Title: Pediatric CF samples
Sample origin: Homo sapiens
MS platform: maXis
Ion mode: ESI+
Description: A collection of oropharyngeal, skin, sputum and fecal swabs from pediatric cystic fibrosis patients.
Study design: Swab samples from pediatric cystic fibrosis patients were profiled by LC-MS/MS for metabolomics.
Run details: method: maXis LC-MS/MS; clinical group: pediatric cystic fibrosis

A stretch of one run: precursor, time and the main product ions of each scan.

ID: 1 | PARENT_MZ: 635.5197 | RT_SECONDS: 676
# peak_mz rel_int
95.042 7
99.047 9
109.102 7
143.085 7
163.031 7
177.166 9
215.174 7
225.079 7
225.162 8
327.193 7
337.104 22
365.135 11
381.369 9
411.365 12
412.359 9
563.368 7
633.502 50
635.522 100

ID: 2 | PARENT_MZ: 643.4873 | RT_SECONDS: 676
# peak_mz rel_int
115.069 15
157.097 16
175.131 36
197.110 19
233.175 29
273.184 16
309.274 50
349.256 17
380.249 17
389.252 27
445.278 20
447.301 17
448.303 18
563.377 31
574.386 20
621.410 27
641.471 37
643.484 100

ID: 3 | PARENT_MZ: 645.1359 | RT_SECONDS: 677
# peak_mz rel_int
117.085 27
157.118 31
175.130 21
215.145 23
233.174 50
273.191 18
291.218 24
309.274 23
380.241 21
387.247 28
389.247 47
409.267 20
438.282 18
447.294 30
505.345 24
561.356 18
563.371 44
643.485 100

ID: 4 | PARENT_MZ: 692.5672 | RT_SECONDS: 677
# peak_mz rel_int
109.065 3
199.168 3
226.945 4
227.196 90
228.199 12
255.229 100
256.233 16
257.228 4
333.224 3
356.267 3
411.252 3
413.263 5
437.354 3
627.437 7
649.243 3
689.516 5
690.566 3
692.571 4

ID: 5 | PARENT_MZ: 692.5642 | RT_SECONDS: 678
# peak_mz rel_int
199.165 7
227.197 100
228.200 22
253.256 2
255.229 91
256.169 2
256.235 14
257.230 3
280.257 3
281.250 3
283.255 10
393.276 2
408.121 2
558.473 2
625.447 5
689.528 4
690.506 4
690.561 2

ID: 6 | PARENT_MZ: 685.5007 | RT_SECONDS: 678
# peak_mz rel_int
125.090 8
177.084 10
206.886 8
261.103 9
262.246 21
280.258 9
298.269 22
366.134 14
399.227 9
401.226 100
402.235 17
403.243 14
445.225 7
664.607 10
682.507 9
683.499 17
683.563 10
685.497 74

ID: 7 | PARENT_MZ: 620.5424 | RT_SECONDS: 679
# peak_mz rel_int
109.098 3
125.131 3
134.094 3
157.118 3
199.145 3
215.176 3
227.198 100
228.202 9
275.160 5
284.267 4
307.150 3
307.187 12
319.191 5
366.134 2
439.193 3
495.262 7
551.324 4
617.478 5

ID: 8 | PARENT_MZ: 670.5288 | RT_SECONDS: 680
# peak_mz rel_int
149.128 5
229.202 5
259.171 4
323.254 14
324.260 4
325.204 5
326.196 4
338.104 4
365.132 10
383.215 12
384.218 5
387.252 16
388.250 4
389.262 3
648.104 6
667.488 15
668.488 7
670.527 100

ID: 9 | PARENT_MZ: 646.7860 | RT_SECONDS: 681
# peak_mz rel_int
117.087 25
157.118 19
175.130 46
186.119 15
233.169 38
273.183 16
302.204 17
331.211 10
337.102 100
371.231 10
380.245 13
389.248 19
429.269 10
447.292 28
505.331 35
563.374 25
621.418 25
643.493 11

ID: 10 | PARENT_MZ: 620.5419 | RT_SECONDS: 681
# peak_mz rel_int
85.102 3
147.010 2
155.177 2
183.097 8
200.970 2
227.197 100
228.203 9
242.199 2
249.153 2
255.233 7
283.254 2
307.180 6
311.213 2
319.187 3
320.193 4
351.294 3
617.471 4
618.466 3

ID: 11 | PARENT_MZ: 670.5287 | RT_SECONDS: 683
# peak_mz rel_int
193.113 8
217.113 5
228.206 7
233.071 7
323.253 10
343.215 5
359.180 7
366.135 6
383.221 12
384.217 6
385.230 5
387.247 17
413.273 10
519.320 7
667.483 13
667.542 9
668.506 19
670.528 100

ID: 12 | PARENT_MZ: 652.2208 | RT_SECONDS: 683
# peak_mz rel_int
119.085 1
227.197 2
228.204 2
255.231 2
337.102 100
338.107 16
339.110 2
340.119 1
367.222 2
369.243 1
648.442 2
648.769 3
649.108 3
649.451 2

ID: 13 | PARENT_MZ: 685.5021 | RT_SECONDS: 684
# peak_mz rel_int
111.075 12
131.076 10
175.146 11
275.155 11
327.226 13
373.196 10
380.243 12
399.220 12
401.231 100
402.231 42
403.236 12
404.239 13
611.468 11
681.560 10
682.512 14
682.561 12
683.505 17
685.497 85

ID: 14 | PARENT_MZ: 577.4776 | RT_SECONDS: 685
# peak_mz rel_int
97.023 7
111.107 7
139.073 9
165.087 18
183.095 26
200.172 7
227.199 100
228.199 35
261.110 14
262.106 10
267.156 10
334.219 7
337.101 26
353.250 7
393.213 8
575.425 21
575.459 21
577.476 82

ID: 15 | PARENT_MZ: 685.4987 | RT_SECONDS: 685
# peak_mz rel_int
119.085 6
223.088 8
261.179 6
311.283 6
357.235 6
401.227 100
401.858 7
402.231 27
402.306 6
403.235 9
483.391 10
646.607 7
648.088 7
665.644 6
682.508 8
683.484 6
683.537 12
685.506 48

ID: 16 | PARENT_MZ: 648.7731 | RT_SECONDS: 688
# peak_mz rel_int
117.086 4
186.121 7
233.174 5
291.211 4
302.205 3
337.101 100
338.104 12
380.238 3
389.250 9
409.267 5
438.282 4
447.291 7
467.305 5
505.332 8
506.336 3
563.381 5
621.420 7
648.772 13

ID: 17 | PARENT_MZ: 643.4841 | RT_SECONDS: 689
# peak_mz rel_int
108.082 28
115.072 24
117.086 80
157.119 44
175.129 81
186.119 39
215.143 22
233.173 100
244.163 30
273.180 23
291.215 34
331.202 24
389.249 48
447.292 73
505.330 67
563.374 62
621.416 44
643.484 42

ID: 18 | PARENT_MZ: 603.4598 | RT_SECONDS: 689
# peak_mz rel_int
145.023 4
187.146 4
227.196 9
228.199 5
255.225 9
261.108 5
291.200 5
305.166 4
318.176 5
319.187 100
320.186 17
321.195 5
338.107 5
351.654 4
365.135 14
366.130 8
601.456 19
603.458 27

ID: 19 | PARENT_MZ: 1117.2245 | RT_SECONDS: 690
# peak_mz rel_int
226.948 6
273.110 6
300.881 6
465.335 6
513.403 14
558.416 5
598.900 8
689.477 7
712.417 6
1111.585 7
1112.273 17
1112.779 18
1112.870 8
1113.269 28
1114.245 65
1114.753 100
1115.263 60
1117.214 51

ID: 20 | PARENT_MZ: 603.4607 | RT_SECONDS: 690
# peak_mz rel_int
227.199 15
228.209 9
255.227 26
256.237 7
275.156 5
291.158 5
317.138 5
317.170 5
319.185 100
320.188 14
333.330 5
337.111 5
345.237 6
365.136 16
396.375 5
600.492 5
601.458 14
603.458 37

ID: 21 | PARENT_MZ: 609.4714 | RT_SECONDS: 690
# peak_mz rel_int
135.077 8
150.097 6
153.088 7
203.180 7
226.949 7
247.241 10
265.250 8
270.120 6
299.160 22
301.151 6
327.190 6
337.107 15
469.328 6
525.420 17
537.298 6
607.483 14
607.539 6
609.474 100

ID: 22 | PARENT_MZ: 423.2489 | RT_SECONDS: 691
# peak_mz rel_int
106.988 9
134.980 23
152.989 34
153.067 8
162.977 20
166.152 6
171.004 6
180.988 100
184.895 6
198.998 8
212.040 6
254.013 5
255.067 6
256.267 8
272.244 6
408.435 8
421.186 6

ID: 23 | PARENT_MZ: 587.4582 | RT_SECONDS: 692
# peak_mz rel_int
139.116 9
261.145 26
301.177 22
303.199 55
304.195 15
345.272 9
362.181 24
412.366 11
418.248 39
419.253 25
474.312 100
475.319 37
477.322 10
530.375 49
532.389 10
584.496 13
585.446 49
587.462 42

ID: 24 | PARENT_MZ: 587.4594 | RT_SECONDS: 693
# peak_mz rel_int
135.109 8
158.956 6
201.154 7
245.227 7
301.174 22
303.194 27
304.197 9
323.278 9
328.236 6
362.183 20
418.249 22
419.251 10
474.313 100
475.315 29
530.374 31
530.458 6
585.445 24
587.463 45

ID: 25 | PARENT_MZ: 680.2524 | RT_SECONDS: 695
# peak_mz rel_int
124.089 1
135.077 1
243.101 2
297.169 1
337.103 50
337.171 1
338.104 7
365.133 100
365.233 2
366.139 29
367.139 5
367.184 2
368.143 1
395.253 3
611.457 2
677.552 2
678.440 1
678.526 2

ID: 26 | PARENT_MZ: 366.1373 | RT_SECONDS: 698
# peak_mz rel_int
90.971 38
94.025 47
105.027 100
134.994 58
147.016 37
175.031 42
191.118 34

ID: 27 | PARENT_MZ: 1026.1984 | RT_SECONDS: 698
# peak_mz rel_int
244.163 7
337.164 6
367.260 13
420.295 6
454.302 9
507.841 8
513.398 9
526.840 10
545.437 6
557.417 23
640.437 6
676.483 8
888.681 7
989.645 6
1021.699 6
1023.727 23
1024.218 100
1026.197 54

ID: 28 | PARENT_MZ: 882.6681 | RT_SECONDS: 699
# peak_mz rel_int
133.082 19
163.073 7
164.079 10
208.893 7
283.265 26
309.168 11
315.287 11
330.739 8
337.191 7
409.250 7
521.469 8
567.401 7
567.441 9
612.843 8
879.595 9
879.659 23
880.697 8
882.666 100

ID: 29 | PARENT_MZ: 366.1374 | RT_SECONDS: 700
# peak_mz rel_int
105.029 76
163.073 100
164.077 58
187.096 37
198.123 66
241.079 33
243.094 54
323.155 41
366.138 33

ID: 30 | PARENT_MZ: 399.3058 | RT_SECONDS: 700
# peak_mz rel_int
93.066 5
97.062 8
109.060 6
109.097 11
121.126 8
143.008 5
261.108 7
399.307 100

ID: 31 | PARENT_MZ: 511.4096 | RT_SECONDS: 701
# peak_mz rel_int
90.970 4
104.008 4
109.094 3
121.092 3
134.995 3
137.135 4
175.035 6
201.207 4
227.137 100
228.139 12
261.066 5
267.268 4
274.272 5
275.146 3
307.260 3
307.297 5
370.355 4
511.412 40

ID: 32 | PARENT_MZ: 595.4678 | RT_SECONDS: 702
# peak_mz rel_int
149.057 6
158.957 8
160.085 7
191.007 5
199.109 6
226.952 6
245.144 7
268.301 6
311.069 6
311.194 100
312.201 21
313.214 11
327.224 8
411.330 6
411.363 12
593.460 12
593.514 6
595.470 52

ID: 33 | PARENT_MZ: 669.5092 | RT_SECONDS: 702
# peak_mz rel_int
261.187 14
289.172 12
325.199 12
365.130 40
366.138 11
371.236 11
385.234 100
386.234 29
438.294 11
505.349 11
526.354 13
563.367 15
621.414 14
666.775 16
667.450 60
667.538 16
667.774 34
669.506 82

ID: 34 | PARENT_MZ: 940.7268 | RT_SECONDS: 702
# peak_mz rel_int
117.090 6
226.948 9
227.197 100
228.201 11
255.230 83
256.233 10
281.249 8
283.259 77
284.266 23
327.290 6
332.209 7
337.096 10
416.092 7
489.835 6
603.532 8
937.703 10
938.669 8
940.727 76

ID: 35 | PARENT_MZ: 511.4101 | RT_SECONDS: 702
# peak_mz rel_int
104.005 1
111.077 1
121.097 5
135.113 1
145.097 2
147.119 1
161.130 2
207.090 1
227.136 100
227.912 1
228.141 23
245.150 1
255.170 3
283.252 1
294.999 2
307.266 4
445.142 1
511.409 39

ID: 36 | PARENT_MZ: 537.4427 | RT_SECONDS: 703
# peak_mz rel_int
107.080 5
147.112 5
187.150 5
210.132 7
227.138 15
227.200 3
228.203 4
239.175 8
260.145 3
262.251 10
281.287 3
299.297 5
325.200 4
355.242 4
405.199 4
534.496 5
535.469 4
537.445 100

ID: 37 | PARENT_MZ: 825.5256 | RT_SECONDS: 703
# peak_mz rel_int
199.133 3
201.158 4
211.117 2
226.951 3
227.137 12
228.140 4
255.231 13
337.102 100
338.107 13
339.115 4
509.325 2
511.347 3
511.411 57
512.412 22
513.414 7
822.565 2
823.617 3
823.698 5

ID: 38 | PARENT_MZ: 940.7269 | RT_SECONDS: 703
# peak_mz rel_int
87.039 6
109.095 8
223.147 6
227.198 90
235.118 6
255.231 68
256.233 13
277.207 5
281.241 11
283.261 100
284.267 20
337.107 6
359.272 8
415.338 9
511.408 5
603.539 10
938.730 6
940.727 79

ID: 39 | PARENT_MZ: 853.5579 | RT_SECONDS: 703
# peak_mz rel_int
97.060 2
115.067 2
227.143 7
309.201 2
337.100 2
365.135 100
366.138 15
367.139 3
453.298 2
511.418 14
512.411 11
513.414 2
537.423 5
679.552 2
768.573 2
850.633 2
850.691 3
851.633 3

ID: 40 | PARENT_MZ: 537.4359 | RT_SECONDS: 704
# peak_mz rel_int
81.065 15
105.031 16
107.081 12
134.999 12
196.167 12
208.106 12
211.147 13
225.158 18
227.137 100
228.197 17
229.199 19
243.202 12
262.106 13
262.247 16
283.287 13
301.006 14
415.106 12
535.309 15

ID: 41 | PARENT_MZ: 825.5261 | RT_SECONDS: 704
# peak_mz rel_int
203.177 3
207.014 2
227.137 15
228.139 4
233.107 2
239.101 3
255.229 10
337.063 2
337.104 100
338.106 21
339.117 4
511.409 71
512.412 33
513.410 3
762.571 2
822.893 3
823.571 4
823.683 2

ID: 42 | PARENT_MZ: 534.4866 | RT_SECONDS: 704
# peak_mz rel_int
95.082 5
106.067 4
121.093 6
131.080 3
145.096 11
158.960 3
213.159 5
226.944 4
227.139 16
227.198 100
228.204 19
229.205 9
255.234 3
261.100 5
262.247 4
330.263 4
531.402 4
532.365 4

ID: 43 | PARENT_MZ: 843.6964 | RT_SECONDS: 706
# peak_mz rel_int
108.074 4
123.114 5
173.128 5
262.229 5
309.266 5
337.104 5
433.339 100
434.343 32
451.348 38
452.350 12
486.399 4
663.611 14
680.623 7
686.488 4
839.670 5
840.625 6
841.578 9
841.659 5

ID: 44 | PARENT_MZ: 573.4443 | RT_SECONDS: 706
# peak_mz rel_int
137.129 6
162.009 4
187.143 5
227.198 100
228.208 4
233.109 25
234.113 4
235.137 4
261.106 8
263.160 8
290.211 4
291.196 17
337.102 16
365.135 7
443.352 7
570.455 6
571.454 11
573.450 26

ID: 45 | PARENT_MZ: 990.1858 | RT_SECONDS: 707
# peak_mz rel_int
157.116 23
158.120 11
175.133 16
186.118 16
215.158 9
233.170 13
244.159 10
293.212 9
302.204 11
447.290 11
563.390 11
853.578 9
969.664 10
986.226 17
987.210 51
987.714 41
988.208 28
990.185 100

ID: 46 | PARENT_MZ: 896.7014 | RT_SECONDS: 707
# peak_mz rel_int
99.074 6
155.102 6
216.923 5
227.198 55
228.203 7
255.228 46
256.228 13
283.258 100
284.266 10
359.274 7
425.326 6
585.450 5
613.407 5
835.577 5
893.679 7
893.721 5
894.643 5
896.702 61

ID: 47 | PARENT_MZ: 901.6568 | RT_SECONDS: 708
# peak_mz rel_int
227.201 12
228.202 17
255.229 5
256.230 7
283.262 21
284.262 8
347.270 3
430.304 3
568.437 5
645.468 4
783.633 4
897.654 6
897.712 7
898.673 8
899.569 3
899.654 4
899.707 3
901.659 100

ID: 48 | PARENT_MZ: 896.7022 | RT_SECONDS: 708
# peak_mz rel_int
125.094 11
227.196 100
227.246 7
228.203 11
255.228 64
256.235 11
275.200 6
283.262 84
284.268 12
287.199 5
359.278 6
390.261 7
489.453 6
513.353 10
519.377 6
893.690 9
894.662 9
896.691 43

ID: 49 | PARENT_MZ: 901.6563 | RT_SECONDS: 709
# peak_mz rel_int
145.092 4
147.119 4
157.121 5
227.202 9
228.201 9
229.190 4
263.279 6
283.259 8
284.255 4
293.204 6
422.306 4
527.485 5
587.515 6
613.481 4
897.706 7
898.698 7
899.697 6
901.661 100

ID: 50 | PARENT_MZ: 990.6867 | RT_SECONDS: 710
# peak_mz rel_int
99.077 44
157.118 31
159.132 25
175.131 30
186.122 23
273.184 32
302.207 31
331.208 18
447.823 22
563.375 44
737.497 20
795.541 24
853.569 22
987.208 73
987.708 100
988.221 71
988.703 75
990.687 96

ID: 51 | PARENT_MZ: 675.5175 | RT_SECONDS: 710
# peak_mz rel_int
158.962 2
227.169 2
227.201 3
243.112 2
267.151 3
283.259 6
298.277 2
325.272 3
337.103 38
338.099 2
365.134 100
366.138 2
388.244 2
389.245 3
563.384 2
673.456 3
673.514 3
673.581 2

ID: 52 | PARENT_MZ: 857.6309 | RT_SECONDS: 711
# peak_mz rel_int
176.156 6
217.119 6
227.135 7
256.233 9
263.922 6
283.267 9
284.271 11
365.133 14
366.133 11
541.434 7
657.515 7
792.589 47
793.595 12
853.668 10
854.643 9
855.569 7
855.628 10
857.630 100

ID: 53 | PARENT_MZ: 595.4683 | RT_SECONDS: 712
# peak_mz rel_int
105.058 3
109.060 3
121.099 3
123.076 3
135.117 6
139.082 3
243.137 7
251.126 3
279.236 3
298.014 3
301.177 3
311.195 100
312.199 21
313.212 3
341.240 3
592.518 3
593.489 4
595.474 28

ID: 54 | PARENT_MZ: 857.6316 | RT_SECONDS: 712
# peak_mz rel_int
157.121 4
227.197 12
228.207 4
255.231 7
256.228 4
275.161 5
283.263 5
284.262 5
337.097 7
365.138 4
757.492 3
792.601 17
792.655 4
793.595 6
853.604 3
855.611 6
855.693 6
857.632 100

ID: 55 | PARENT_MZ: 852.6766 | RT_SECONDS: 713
# peak_mz rel_int
227.199 100
228.200 8
255.228 52
256.232 14
271.225 5
272.175 3
281.248 3
283.262 73
284.265 13
299.253 4
365.130 23
511.419 5
541.420 6
792.596 9
849.635 7
849.693 5
850.674 4
852.671 43

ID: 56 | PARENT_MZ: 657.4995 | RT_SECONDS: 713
# peak_mz rel_int
115.072 14
133.081 14
175.134 24
204.149 11
255.160 12
345.203 15
371.260 21
372.256 12
429.283 10
447.290 29
505.335 16
511.408 12
513.411 10
553.419 10
563.394 12
654.522 10
655.521 100
657.502 98

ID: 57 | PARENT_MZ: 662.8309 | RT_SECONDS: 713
# peak_mz rel_int
117.087 77
157.118 63
166.126 22
175.131 78
186.118 21
209.113 21
215.139 33
233.170 100
267.160 34
273.177 33
380.244 20
389.250 58
437.281 22
447.302 46
505.335 53
563.369 44
621.417 67
659.523 24

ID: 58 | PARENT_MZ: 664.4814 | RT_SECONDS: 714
# peak_mz rel_int
115.071 50
117.087 88
157.119 48
175.130 67
186.122 41
215.143 89
233.173 91
313.196 38
363.249 40
367.270 36
389.252 81
409.267 43
447.290 100
448.298 72
505.333 81
563.377 83
564.371 37
621.417 62

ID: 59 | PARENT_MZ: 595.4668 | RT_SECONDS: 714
# peak_mz rel_int
105.064 4
149.171 4
159.111 4
197.129 4
201.159 6
206.123 4
207.129 4
209.113 3
213.171 4
261.184 4
311.195 100
311.249 4
312.197 29
325.224 4
337.105 4
399.312 4
520.536 4
595.468 41

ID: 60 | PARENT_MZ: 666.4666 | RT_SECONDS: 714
# peak_mz rel_int
117.086 62
157.120 28
175.129 96
215.141 34
233.174 66
244.161 36
291.212 32
363.246 43
365.132 30
389.249 58
447.291 100
448.293 35
467.301 35
505.332 67
525.345 31
563.372 58
621.416 88
622.420 41

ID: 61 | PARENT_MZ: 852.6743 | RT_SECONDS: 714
# peak_mz rel_int
207.134 3
227.197 100
228.201 14
255.230 36
256.234 7
271.222 4
283.259 83
284.263 17
285.251 3
365.131 6
415.338 3
792.583 5
793.592 3
794.597 3
848.664 4
849.671 4
850.690 5
852.675 29

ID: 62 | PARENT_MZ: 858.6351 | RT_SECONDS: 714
# peak_mz rel_int
117.089 8
121.105 5
175.129 6
180.121 8
207.090 5
227.203 7
249.102 5
302.202 5
516.336 5
525.854 5
662.596 8
680.625 9
792.590 35
793.585 12
855.580 6
855.629 13
856.625 14
858.633 100

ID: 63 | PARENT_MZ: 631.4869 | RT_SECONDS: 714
# peak_mz rel_int
139.109 6
193.065 6
227.205 9
233.109 6
277.179 6
283.265 19
285.194 7
317.169 13
319.185 100
320.187 7
321.190 10
343.223 9
347.206 8
372.256 7
628.496 11
629.457 11
629.577 7
631.487 33

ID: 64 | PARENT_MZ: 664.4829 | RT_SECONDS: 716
# peak_mz rel_int
115.070 34
117.087 67
157.119 34
175.130 100
186.120 28
215.144 26
233.170 99
313.197 24
389.252 50
438.284 31
447.291 96
496.328 35
505.332 64
506.332 33
563.379 41
564.372 25
621.418 97
622.420 25

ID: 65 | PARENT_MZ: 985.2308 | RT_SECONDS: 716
# peak_mz rel_int
99.076 30
115.072 45
117.086 100
157.119 67
159.136 37
175.129 86
186.121 45
215.139 50
233.171 97
273.182 69
291.210 35
331.212 27
407.295 30
563.378 28
680.456 26
737.497 40
969.673 27
985.225 68

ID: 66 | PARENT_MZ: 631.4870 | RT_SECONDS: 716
# peak_mz rel_int
121.113 4
145.098 3
148.104 3
283.272 7
303.159 4
307.187 5
319.185 100
320.188 14
321.191 4
325.212 3
325.272 5
343.229 4
353.246 3
371.246 4
379.256 4
629.456 4
629.513 4
631.482 24

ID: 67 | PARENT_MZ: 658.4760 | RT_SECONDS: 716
# peak_mz rel_int
115.070 58
175.128 78
183.096 47
215.144 61
233.170 100
244.158 59
250.197 55
311.286 55
344.230 40
345.224 40
371.248 42
389.247 66
447.295 60
505.336 56
569.451 44
619.398 48
622.414 52
655.525 96

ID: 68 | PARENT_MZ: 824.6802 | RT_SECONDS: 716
# peak_mz rel_int
177.102 8
255.230 100
256.234 50
299.256 8
363.285 7
401.263 8
448.292 7
459.368 11
507.408 7
511.341 7
612.406 9
667.463 8
738.519 7
760.506 7
822.229 12
822.544 9
822.593 12
824.674 37

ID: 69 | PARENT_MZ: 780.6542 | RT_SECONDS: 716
# peak_mz rel_int
77.035 5
85.098 5
95.084 5
149.093 4
168.151 4
255.230 100
256.231 22
297.095 7
301.181 4
340.889 5
372.233 5
445.122 5
495.343 4
498.316 5
563.384 5
777.587 12
778.606 5
780.654 16

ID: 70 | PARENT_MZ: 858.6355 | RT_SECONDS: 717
# peak_mz rel_int
152.114 9
165.090 8
179.146 9
187.092 9
191.077 9
531.365 9
539.400 9
550.908 9
662.626 14
680.602 9
681.595 10
792.596 100
793.598 40
794.612 9
855.626 19
855.705 9
856.635 30
858.635 66

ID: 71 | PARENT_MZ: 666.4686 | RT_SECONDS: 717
# peak_mz rel_int
99.077 40
115.071 46
117.088 46
157.120 84
175.130 95
186.119 77
215.143 52
233.172 71
291.214 55
365.135 45
380.243 67
389.249 74
409.263 54
438.284 44
447.294 100
505.333 89
563.376 93
621.415 99

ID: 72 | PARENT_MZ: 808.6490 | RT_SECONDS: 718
# peak_mz rel_int
184.071 6
227.198 100
228.204 20
229.200 5
255.228 84
256.233 12
257.233 10
281.240 6
283.260 87
284.261 11
303.239 5
337.103 7
527.405 5
804.591 7
805.594 4
806.562 5
806.615 6
808.650 30

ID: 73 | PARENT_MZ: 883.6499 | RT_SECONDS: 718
# peak_mz rel_int
197.129 6
227.198 19
228.202 13
255.225 9
265.252 9
283.256 8
309.279 20
310.280 15
311.294 9
365.134 6
451.221 6
567.448 8
601.426 7
748.609 6
879.699 10
880.649 14
881.691 13
883.652 100

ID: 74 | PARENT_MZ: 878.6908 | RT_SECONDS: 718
# peak_mz rel_int
117.084 14
226.949 8
227.198 93
228.204 24
237.217 6
272.142 5
273.256 7
309.277 100
310.280 14
311.288 6
359.279 5
706.650 6
787.044 5
816.545 7
875.590 5
875.650 6
875.707 7
878.688 42
